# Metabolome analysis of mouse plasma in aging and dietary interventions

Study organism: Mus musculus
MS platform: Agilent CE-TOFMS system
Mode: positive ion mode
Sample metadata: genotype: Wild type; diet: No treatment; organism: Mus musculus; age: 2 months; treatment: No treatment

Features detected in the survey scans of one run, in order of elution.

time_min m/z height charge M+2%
42.94 151.091 3.8e3 - -
42.95 425.219 1.3e4 - -
42.96 65.780 1.1e4 - -
42.98 218.048 7.3e3 - -
42.98 66.643 4.0e3 - -
42.99 429.319 2.5e3 - -
43.00 67.200 2.8e3 - -
43.01 295.103 9.9e3 - -
43.05 297.245 4.9e3 - -
43.06 66.521 4.9e3 - -
43.06 385.298 2.7e3 - -
43.06 169.036 2.5e3 - -
43.08 179.079 2.8e3 - -
43.08 68.078 2.7e3 - -
43.08 212.064 2.6e3 - -
43.08 67.380 2.5e3 - -
43.09 66.230 7.7e3 - -
43.09 66.719 3.8e3 - -
43.09 253.077 2.8e3 - -
43.09 214.107 2.7e3 - -
43.09 67.313 2.6e3 - -
43.09 64.979 2.4e3 - -
43.10 66.181 1.2e4 - -
43.10 67.030 3.0e3 - -
43.12 107.072 4.2e3 - -
43.14 151.096 4.0e3 - -
43.14 51.106 2.6e3 - -
43.15 65.944 9.3e3 - -
43.15 66.455 5.2e3 - -
43.15 253.084 2.5e3 - -
43.16 269.058 6.7e3 - -
43.16 66.389 5.6e3 - -
43.17 66.521 5.0e3 - -
43.18 112.027 5.7e3 - -
43.18 161.031 2.7e3 - -
43.19 68.021 3.7e3 - -
43.20 66.024 8.3e3 - -
43.20 163.021 2.9e3 - -
43.20 385.290 2.6e3 - -
43.22 66.159 1.2e4 - -
